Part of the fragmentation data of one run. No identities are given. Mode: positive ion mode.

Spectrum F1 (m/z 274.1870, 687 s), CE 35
[114.9909, 1.8],[140.0698, 3.5],[142.0071, 8.6],[157.0135, 10.6],[158.1062, 5.6],[169.0313, 1.6],[175.0491, 60.7],[187.1199, 1.4],[211.1175, 2.5],[214.1234, 8.4],[215.0916, 19.3],[228.2202, 3.2],[232.0551, 1.3],[239.1629, 18.4],[240.2154, 3.8],[256.1880, 30.2],[257.2472, 100.0]

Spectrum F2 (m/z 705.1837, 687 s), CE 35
[381.1193, 2.1],[423.1883, 3.7],[434.2682, 2.4],[460.2228, 1.8],[525.2778, 7.1],[526.3672, 1.7],[534.3315, 1.6],[536.2008, 3.1],[542.1067, 1.8],[543.2196, 100.0],[544.2148, 20.9],[559.0534, 2.0],[585.3079, 1.6],[615.2586, 3.5],[645.2672, 40.8],[646.3642, 13.0],[647.3909, 2.8],[662.3776, 3.7],[675.5565, 2.7],[687.3666, 11.5],[688.4163, 11.8],[689.4633, 2.4]

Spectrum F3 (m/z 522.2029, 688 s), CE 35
[223.0866, 26.2],[322.2169, 17.2],[324.7119, 49.5],[342.7482, 9.8],[350.4045, 9.2],[351.2186, 15.0],[352.1353, 12.0],[376.0961, 34.7],[379.2226, 20.1],[385.2034, 12.7],[390.8973, 20.0],[393.2644, 21.5],[394.1833, 14.1],[406.2880, 19.3],[458.4385, 32.2],[478.1850, 27.7],[486.9985, 44.9],[503.4435, 58.5],[504.4301, 100.0],[505.2512, 38.2],[512.5845, 13.9],[513.9202, 19.2]

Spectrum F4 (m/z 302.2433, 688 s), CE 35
[243.1826, 100.0],[284.2516, 1.4],[285.2357, 2.2]

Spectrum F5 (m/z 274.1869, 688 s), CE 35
[112.0522, 1.9],[114.9938, 2.1],[140.0150, 2.2],[142.0483, 8.6],[157.0374, 9.9],[158.0509, 6.8],[169.0645, 2.0],[175.0830, 58.0],[187.2131, 1.5],[211.1436, 1.7],[215.1632, 15.9],[228.2303, 2.1],[239.1573, 13.9],[240.1317, 4.0],[256.3059, 34.3],[257.2722, 100.0]

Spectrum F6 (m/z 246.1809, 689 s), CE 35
[83.9938, 4.1],[128.9797, 51.6],[130.0721, 1.4],[146.1795, 5.1],[147.0831, 15.8],[175.1375, 1.8],[183.1864, 17.6],[211.0144, 2.7],[228.1097, 100.0],[229.1073, 40.6],[236.8680, 1.9]

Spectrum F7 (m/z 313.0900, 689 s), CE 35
[109.9393, 1.6],[156.0366, 6.3],[170.9513, 2.4],[195.0780, 5.6],[213.0639, 5.1],[214.1756, 1.9],[217.1573, 11.7],[218.2343, 2.8],[220.2103, 2.1],[237.0575, 18.4],[238.0748, 3.5],[252.0808, 3.4],[253.0624, 6.8],[277.1348, 9.2],[278.1624, 7.4],[279.2212, 2.5],[294.1879, 65.7],[295.1656, 100.0],[296.1811, 98.4],[298.1529, 1.8],[302.7299, 2.1],[303.3608, 4.3]

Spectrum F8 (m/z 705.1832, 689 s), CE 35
[363.0917, 2.0],[432.1878, 2.5],[460.0782, 2.2],[483.3899, 2.1],[489.3585, 1.5],[525.1398, 7.3],[526.0565, 1.5],[543.1788, 100.0],[544.2215, 18.5],[559.2456, 4.6],[585.2626, 1.9],[615.3674, 5.8],[616.5540, 1.8],[642.4379, 3.8],[645.2339, 44.1],[646.3429, 12.8],[647.3089, 3.3],[669.5164, 1.5],[687.3763, 23.8],[688.4690, 17.3],[689.4235, 2.1],[696.9299, 1.5]

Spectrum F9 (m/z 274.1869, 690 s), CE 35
[111.9889, 1.8],[140.0965, 1.9],[142.0139, 8.8],[157.0043, 11.3],[158.1455, 6.6],[175.0657, 54.4],[187.0635, 2.0],[197.2174, 1.5],[211.2485, 2.0],[214.1749, 8.6],[215.1991, 18.5],[228.2324, 2.8],[239.1452, 19.1],[240.1799, 1.8],[256.1907, 27.2],[257.1486, 100.0]

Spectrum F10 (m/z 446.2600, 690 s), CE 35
[129.0357, 8.0],[143.0789, 6.2],[147.0042, 11.3],[170.9333, 17.7],[218.1626, 9.0],[222.1529, 11.4],[240.1103, 34.1],[246.2248, 4.4],[258.1049, 100.0],[259.1845, 3.8],[276.2086, 84.1],[299.2496, 5.2],[300.1409, 13.0],[313.1665, 4.6],[317.1066, 9.1],[375.3177, 10.9],[385.3957, 5.0],[410.4057, 8.3],[411.2443, 28.1],[427.3944, 39.0],[428.4052, 34.7],[429.3412, 9.0]

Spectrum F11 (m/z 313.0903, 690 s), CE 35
[110.0253, 1.7],[156.1214, 18.1],[167.0607, 2.4],[171.0680, 1.2],[185.1052, 1.3],[199.9559, 1.5],[213.0945, 4.9],[217.2167, 15.5],[237.1374, 13.2],[238.0945, 4.6],[253.1440, 3.1],[254.1017, 1.7],[269.1471, 1.3],[271.1955, 3.4],[277.1783, 15.9],[279.1805, 2.4],[290.8812, 2.4],[294.1592, 34.2],[295.0699, 100.0],[296.1336, 97.0],[303.8588, 14.0],[304.7994, 3.2]

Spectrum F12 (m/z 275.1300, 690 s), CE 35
[111.9158, 1.1],[114.9831, 1.3],[140.1425, 2.1],[142.1167, 6.9],[157.1474, 7.6],[158.1680, 5.0],[175.0736, 38.6],[176.1378, 6.8],[214.2027, 5.2],[215.1493, 12.4],[216.1032, 2.6],[239.1792, 9.9],[240.2082, 6.0],[257.2263, 100.0],[258.2274, 48.0]

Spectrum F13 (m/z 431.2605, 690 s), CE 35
[147.0410, 8.1],[157.0281, 8.7],[211.0802, 18.6],[228.1720, 19.6],[239.2091, 19.6],[240.1244, 22.1],[257.1388, 42.0],[258.2206, 42.2],[275.1585, 26.3],[285.1453, 68.0],[303.2457, 10.2],[317.1125, 10.5],[332.2120, 49.7],[369.2554, 9.2],[386.2924, 19.5],[395.4311, 16.5],[396.3059, 35.4],[412.3109, 26.1],[413.3307, 87.1],[414.3405, 100.0],[421.3167, 9.2],[421.9485, 16.0]

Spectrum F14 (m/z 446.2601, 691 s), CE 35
[129.0831, 6.2],[143.0950, 5.9],[146.9944, 9.0],[170.9440, 19.3],[195.1137, 2.7],[218.1753, 5.1],[222.1936, 12.7],[228.1485, 2.9],[240.1728, 28.9],[258.1382, 100.0],[261.2448, 4.0],[276.1436, 83.6],[300.1446, 8.9],[313.2998, 3.4],[317.3354, 4.9],[357.2297, 4.1],[375.3880, 11.3],[410.3694, 3.3],[411.3040, 17.3],[427.4104, 21.5],[428.3282, 27.3],[429.2625, 5.9]

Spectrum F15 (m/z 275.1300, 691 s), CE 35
[140.0371, 2.0],[141.9569, 5.5],[157.0483, 6.0],[158.0079, 2.9],[175.0711, 32.4],[176.0996, 5.5],[197.0592, 1.2],[214.1670, 4.3],[215.1110, 9.1],[216.1389, 1.5],[228.2622, 1.5],[239.1243, 8.4],[240.1648, 5.2],[256.1944, 15.5],[257.1722, 100.0],[258.1105, 84.4]

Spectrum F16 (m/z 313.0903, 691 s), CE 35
[109.9520, 2.6],[156.0486, 25.4],[157.0325, 4.3],[180.2068, 1.5],[195.9523, 1.6],[213.1271, 4.3],[217.2323, 12.8],[218.2028, 2.1],[220.1196, 3.5],[225.2626, 2.2],[237.1273, 19.6],[238.1970, 5.8],[269.3217, 3.1],[277.2577, 15.0],[278.1024, 3.0],[279.1263, 2.0],[283.2224, 3.0],[285.3412, 1.4],[290.1980, 1.6],[294.1628, 22.9],[295.1235, 100.0],[296.1359, 83.6]

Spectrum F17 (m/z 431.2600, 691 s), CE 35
[211.1232, 18.9],[228.1474, 19.8],[229.1273, 7.9],[239.1473, 20.9],[240.2224, 30.9],[257.1889, 36.4],[258.2409, 49.1],[275.2820, 23.1],[285.1526, 64.8],[303.2533, 8.8],[315.2556, 9.8],[317.3382, 8.6],[332.2327, 51.1],[368.2365, 9.3],[369.2524, 10.5],[386.2415, 26.6],[395.0742, 35.1],[396.2174, 37.6],[412.4719, 41.0],[413.4196, 100.0],[414.3312, 94.1],[415.3405, 13.6]

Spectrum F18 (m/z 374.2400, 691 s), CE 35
[129.0272, 14.4],[146.9734, 19.1],[175.0229, 6.7],[204.1646, 17.2],[211.2444, 3.7],[226.0188, 6.8],[228.1978, 22.3],[242.2040, 13.6],[244.1846, 3.7],[246.2264, 3.9],[254.2601, 4.8],[261.2094, 15.8],[304.0690, 4.8],[312.3636, 4.3],[322.1353, 3.7],[329.2586, 20.4],[330.2961, 5.9],[338.2281, 26.0],[339.2143, 43.0],[356.3451, 100.0],[357.2686, 84.1],[364.6998, 4.4]

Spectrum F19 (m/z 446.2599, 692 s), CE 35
[129.0504, 7.0],[142.9767, 6.7],[147.0459, 11.8],[170.9750, 22.9],[195.0729, 3.9],[218.2346, 4.7],[222.1258, 11.6],[240.0641, 40.0],[246.2128, 3.2],[258.0971, 100.0],[261.2669, 3.1],[276.1409, 90.8],[300.0824, 13.0],[313.2939, 3.4],[317.1520, 5.5],[318.1563, 5.1],[375.3476, 9.3],[410.2639, 3.6],[411.2429, 21.0],[427.3278, 18.4],[428.3751, 28.9],[429.3439, 5.1]

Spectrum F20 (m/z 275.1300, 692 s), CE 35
[140.0653, 1.4],[142.0878, 2.6],[157.0088, 4.3],[158.0988, 2.8],[175.1347, 20.8],[176.1304, 3.3],[215.1365, 6.1],[216.1254, 1.6],[239.1703, 6.7],[240.1987, 4.1],[256.1906, 7.8],[257.1649, 90.8],[258.0952, 100.0]

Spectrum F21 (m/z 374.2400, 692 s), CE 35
[128.9591, 21.6],[130.1425, 5.2],[147.0582, 17.6],[175.1553, 8.8],[186.0752, 9.5],[204.1124, 16.3],[211.0935, 6.9],[226.2155, 7.4],[228.2014, 26.2],[242.1361, 13.5],[244.1449, 7.5],[254.1227, 11.5],[261.1959, 23.4],[329.2661, 34.5],[330.2760, 6.5],[337.1793, 8.8],[338.2331, 39.3],[339.2646, 39.7],[355.2642, 24.1],[356.3139, 100.0],[357.2903, 79.7],[364.8601, 7.4]

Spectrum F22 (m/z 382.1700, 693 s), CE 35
[235.1646, 12.0],[245.1126, 9.9],[346.2130, 22.6],[364.2189, 100.0]

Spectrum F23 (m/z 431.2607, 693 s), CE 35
[157.0492, 11.2],[211.0829, 14.1],[228.1790, 12.9],[240.1472, 18.9],[257.0191, 37.3],[258.2271, 32.0],[275.2229, 19.8],[285.0677, 70.8],[297.2390, 9.5],[303.2414, 11.0],[332.3109, 49.9],[368.2867, 22.1],[369.3077, 12.2],[371.3474, 9.7],[372.3277, 8.8],[386.1963, 34.5],[395.2059, 33.2],[396.3585, 50.0],[412.3015, 45.3],[413.2827, 100.0],[414.3396, 91.8],[421.5169, 19.5]

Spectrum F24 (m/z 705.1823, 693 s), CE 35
[305.1989, 1.6],[363.0629, 2.3],[461.4250, 1.9],[474.5496, 1.6],[525.2889, 10.6],[540.3011, 1.5],[543.2950, 100.0],[544.2568, 1.7],[558.2399, 1.8],[577.4494, 1.5],[589.5659, 1.7],[590.6928, 1.7],[611.1448, 2.1],[615.3470, 7.1],[645.2712, 44.7],[646.3946, 5.9],[651.4128, 2.4],[669.4278, 3.0],[686.5652, 15.2],[687.3853, 35.0],[688.3937, 5.2],[695.5378, 1.4]

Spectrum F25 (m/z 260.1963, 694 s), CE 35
[83.8879, 3.1],[129.0163, 51.6],[130.0419, 3.0],[146.9950, 15.7],[197.1608, 17.0],[225.2352, 1.8],[242.1882, 100.0],[243.1748, 19.4]

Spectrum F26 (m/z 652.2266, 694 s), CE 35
[270.9335, 5.8],[288.7730, 3.9],[303.0316, 4.5],[323.0914, 2.7],[324.1910, 7.4],[324.8447, 100.0],[325.8494, 4.4],[342.9306, 16.5],[392.3314, 2.9],[433.2978, 2.7],[471.1518, 3.3],[484.2930, 5.2],[486.8823, 37.6],[488.3693, 4.3],[489.2367, 3.9],[504.7025, 6.8],[511.5226, 2.7],[597.2592, 3.1],[615.5207, 3.3],[616.3987, 4.7],[633.3564, 22.8],[634.3254, 21.9]

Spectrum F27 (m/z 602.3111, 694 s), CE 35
[382.2672, 20.4],[383.2723, 11.3],[385.2626, 7.9],[400.3092, 96.0],[403.2735, 10.9],[414.2549, 10.0],[415.4566, 7.0],[446.2073, 9.6],[472.8420, 10.5],[473.4951, 15.1],[474.2928, 7.4],[496.7929, 8.7],[515.2304, 14.1],[557.3332, 9.2],[558.4425, 7.6],[565.4064, 7.0],[566.5002, 27.8],[567.5360, 15.7],[583.5370, 41.7],[584.3842, 100.0],[585.5092, 50.4],[592.8124, 39.4]

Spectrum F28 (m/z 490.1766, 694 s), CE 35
[148.0538, 12.7],[226.2395, 7.8],[244.2293, 7.0],[262.2649, 5.8],[275.2169, 13.2],[276.2381, 8.8],[303.2863, 10.2],[304.2605, 13.9],[325.2387, 12.5],[343.1735, 56.1],[344.2237, 8.0],[358.2061, 5.2],[361.2767, 5.4],[375.3539, 25.1],[390.0305, 5.5],[426.4438, 7.0],[445.2656, 5.4],[454.3741, 11.6],[455.3780, 10.9],[471.3132, 100.0],[472.3156, 78.4],[473.4208, 21.0]

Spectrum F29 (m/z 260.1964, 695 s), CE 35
[83.9403, 2.9],[128.9977, 52.4],[130.1173, 1.6],[147.0827, 17.6],[197.1920, 15.4],[225.1207, 2.0],[242.1345, 100.0],[243.2349, 18.9]

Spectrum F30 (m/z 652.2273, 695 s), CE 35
[235.1918, 3.3],[289.0479, 7.4],[306.7262, 4.3],[309.8700, 3.0],[324.8430, 100.0],[342.1343, 2.9],[342.9005, 13.1],[347.2039, 2.2],[392.0718, 3.2],[453.9382, 2.0],[486.8510, 33.8],[489.2904, 1.9],[496.3069, 2.1],[497.4938, 3.8],[504.7468, 8.2],[515.4434, 4.9],[579.3124, 1.9],[608.6521, 2.2],[615.4266, 3.2],[633.3631, 10.2],[634.2377, 9.5],[635.5235, 3.2]

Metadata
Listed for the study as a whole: food metagenome, blank sample
MS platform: LTQ-FT (Thermo Fisher Scientific)
Run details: food: Natto; organism: food metagenome
Data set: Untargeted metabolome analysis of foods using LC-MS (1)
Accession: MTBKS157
